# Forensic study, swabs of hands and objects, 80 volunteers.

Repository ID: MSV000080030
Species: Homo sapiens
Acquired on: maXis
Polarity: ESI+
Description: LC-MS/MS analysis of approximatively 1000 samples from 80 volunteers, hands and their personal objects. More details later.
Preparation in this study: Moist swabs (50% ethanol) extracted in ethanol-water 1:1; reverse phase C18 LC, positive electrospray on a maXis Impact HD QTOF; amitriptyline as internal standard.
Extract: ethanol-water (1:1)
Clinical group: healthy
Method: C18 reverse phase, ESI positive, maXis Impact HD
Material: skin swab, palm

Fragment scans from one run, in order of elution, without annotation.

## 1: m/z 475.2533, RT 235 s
m_z: [89.0621, 102.0667, 109.0639, 124.0794, 133.0870, 135.0766, 143.0889, 147.0851, 173.0724, 177.1096, 180.0881, 181.0604, 189.0701, 216.1263, 218.0872, 221.1405, 223.0499, 232.1240, 245.1528, 251.1085, 264.1285, 266.0705, 287.0896, 293.1640, 297.1481, 298.1819, 312.2076, 315.0909, 377.2381, 385.2025, 387.1870, 415.2385, 473.2063, 473.2346, 473.2806, 475.2495]
relInt: [308, 385, 721, 312, 1000, 308, 361, 312, 322, 490, 332, 303, 418, 361, 356, 731, 308, 327, 312, 317, 317, 346, 399, 447, 404, 312, 370, 389, 308, 327, 346, 394, 327, 558, 452, 711]

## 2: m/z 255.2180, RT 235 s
m_z: [95.0813, 107.0911, 113.0962, 117.0711, 117.9956, 122.0637, 123.1171, 124.1192, 127.1450, 129.0709, 131.0887, 135.0812, 150.9824, 154.1597, 156.0809, 159.0377, 161.1329, 171.0047, 172.1087, 177.0306, 181.1005, 181.1540, 190.8921, 194.0858, 195.1013, 197.0883, 208.0050, 209.1160, 219.1305, 228.1736, 233.1247, 237.1747, 239.1086, 245.1278, 255.2173]
relInt: [55, 54, 66, 65, 57, 76, 164, 66, 56, 75, 56, 59, 62, 78, 86, 65, 77, 65, 54, 90, 70, 67, 54, 96, 61, 68, 63, 57, 54, 67, 63, 74, 69, 80, 1000]

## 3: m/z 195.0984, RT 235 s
m_z: [115.1241, 121.1002, 136.0464, 136.1159, 137.9683, 141.0488, 149.0953, 155.1015, 167.1096, 168.0515, 172.9730, 175.9900, 185.0705, 195.0951]
relInt: [232, 254, 293, 287, 199, 326, 343, 215, 204, 409, 116, 309, 392, 1000]

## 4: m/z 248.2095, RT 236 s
m_z: [93.0684, 96.0490, 99.0391, 123.1144, 124.1183, 136.0464, 140.1464, 156.0312, 159.0954, 164.0631, 164.1191, 183.1312, 185.0868, 187.1152, 188.0791, 219.0746, 230.1084, 236.0934, 238.0983, 239.8345, 244.7887, 245.0873, 248.2104]
relInt: [143, 120, 97, 401, 105, 110, 124, 103, 137, 156, 108, 141, 116, 167, 137, 99, 99, 116, 162, 124, 78, 93, 1000]

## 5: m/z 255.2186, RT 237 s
m_z: [85.0671, 85.1020, 92.0509, 103.0775, 110.0641, 111.1198, 119.0842, 123.1176, 137.0661, 140.0777, 150.1335, 154.1646, 157.1132, 165.1266, 179.1475, 179.1688, 181.1245, 187.0200, 189.0946, 195.0924, 197.1162, 198.9008, 199.0214, 199.0971, 205.1079, 208.1311, 216.0925, 219.1158, 228.0654, 236.1178, 237.1725, 237.1821, 237.1916, 242.1119, 255.2171]
relInt: [307, 307, 467, 416, 328, 416, 219, 182, 423, 350, 394, 336, 503, 372, 365, 263, 372, 358, 584, 387, 431, 336, 197, 241, 416, 416, 445, 255, 314, 380, 350, 314, 358, 496, 1000]

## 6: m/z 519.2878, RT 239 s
m_z: [86.0989, 89.0592, 97.1217, 102.0634, 104.0710, 124.0787, 127.0734, 133.0860, 142.0920, 155.0943, 162.0756, 163.0971, 164.1040, 166.0912, 171.0881, 177.1088, 185.1167, 194.1165, 199.1243, 199.1510, 221.1439, 243.1495, 245.1218, 259.1929, 279.8439, 298.1958, 311.1164, 318.2041, 321.1755, 349.1856, 357.2103, 391.1992, 480.4826, 498.9714, 500.2467, 501.3054]
relInt: [305, 639, 371, 329, 286, 310, 310, 1000, 314, 314, 394, 286, 286, 314, 390, 779, 512, 310, 375, 324, 314, 770, 296, 291, 357, 352, 319, 286, 301, 305, 390, 314, 310, 418, 301, 296]

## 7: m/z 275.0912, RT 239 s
m_z: [101.0613, 130.0826, 131.0889, 132.8564, 143.0818, 147.1189, 148.9879, 150.9337, 155.0645, 157.0412, 159.1081, 166.1322, 166.9942, 171.1089, 173.0673, 183.0803, 184.1659, 189.0975, 191.1006, 203.0890, 207.1431, 211.0582, 215.1732, 217.1548, 219.1395, 223.0738, 223.1302, 239.1611, 256.1324, 256.2282, 257.1263, 257.1582, 258.1633, 259.1783, 265.1053, 275.0898]
relInt: [140, 124, 130, 103, 105, 103, 1000, 96, 121, 98, 166, 119, 91, 151, 138, 249, 89, 140, 151, 170, 114, 105, 158, 103, 103, 105, 98, 112, 121, 100, 89, 114, 140, 138, 103, 156]

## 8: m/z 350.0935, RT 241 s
m_z: [85.1002, 107.0846, 110.1289, 113.0984, 116.9680, 119.0540, 121.0863, 165.8709, 173.1142, 177.1260, 183.0658, 187.1317, 196.1073, 201.1699, 217.0551, 218.1313, 219.0865, 222.0833, 237.1011, 241.0029, 247.1552, 255.1220, 261.1198, 275.7817, 289.1413, 291.0550, 292.0658, 309.0538, 323.2307, 327.0776, 328.0774, 331.1557, 332.0716, 332.2165, 333.2050, 345.0744]
relInt: [356, 362, 311, 362, 294, 373, 288, 429, 384, 282, 480, 486, 367, 282, 311, 316, 881, 333, 791, 288, 288, 288, 322, 469, 362, 390, 328, 932, 418, 1000, 350, 333, 282, 294, 548, 282]

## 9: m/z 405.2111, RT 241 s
m_z: [76.0378, 85.0636, 103.0695, 107.0857, 111.0796, 125.0935, 129.0530, 157.0868, 195.0787, 213.1098, 217.1049, 218.1401, 223.0708, 227.1289, 231.1215, 233.1552, 243.1180, 245.1341, 246.1382, 275.0658, 300.1935, 313.7024, 352.7084, 356.2153, 357.2177, 368.2042, 369.1935, 377.0375, 382.1616, 385.2690, 387.1999, 387.8015, 388.1988, 393.2502, 394.4258, 403.2287]
relInt: [348, 314, 333, 314, 495, 310, 314, 333, 338, 681, 833, 329, 291, 1000, 514, 367, 329, 719, 281, 324, 305, 300, 324, 452, 376, 362, 409, 305, 291, 291, 829, 291, 643, 300, 352, 310]

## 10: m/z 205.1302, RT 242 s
m_z: [82.0275, 83.0878, 97.0629, 112.0827, 121.9694, 122.0616, 141.0843, 141.9617, 149.0906, 164.0658, 179.1184, 182.0811, 184.0822, 185.0464, 186.0347, 186.0781, 187.0746, 193.0958, 205.1311]
relInt: [213, 162, 210, 169, 207, 207, 115, 99, 156, 178, 169, 162, 268, 255, 146, 150, 166, 194, 1000]

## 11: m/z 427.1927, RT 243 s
m_z: [84.0800, 85.0324, 118.0799, 125.1010, 133.0834, 135.0813, 162.0958, 175.0973, 177.1093, 191.0405, 193.1206, 194.0942, 195.1147, 203.0237, 206.0686, 209.0759, 214.9924, 224.1439, 225.1009, 225.1591, 237.1271, 244.2169, 245.1528, 262.1133, 267.1255, 267.1807, 269.1976, 290.2194, 337.6918, 373.1926, 374.7250, 375.2755, 412.1940, 424.7347, 425.2144, 427.1947]
relInt: [235, 275, 235, 335, 259, 279, 259, 263, 299, 247, 279, 255, 235, 271, 271, 235, 235, 255, 562, 299, 307, 279, 255, 271, 271, 259, 239, 299, 243, 247, 263, 239, 259, 291, 733, 1000]

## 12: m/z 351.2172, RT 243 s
m_z: [117.0755, 121.0994, 130.9933, 131.0297, 134.0459, 137.0918, 145.1048, 155.1065, 166.8067, 173.1091, 180.0454, 192.0943, 202.1014, 205.0910, 209.0184, 212.0267, 216.1423, 230.1056, 241.1850, 245.0906, 265.1181, 266.1192, 275.1631, 289.0788, 289.1716, 299.1508, 299.2367, 305.0972, 313.2271, 315.2059, 332.1584, 333.2511, 338.6898, 349.1909, 349.2263, 351.2153]
relInt: [420, 667, 481, 321, 383, 327, 370, 698, 444, 370, 401, 327, 383, 407, 327, 488, 315, 389, 346, 383, 451, 321, 327, 420, 327, 340, 340, 420, 383, 327, 414, 327, 500, 438, 352, 1000]
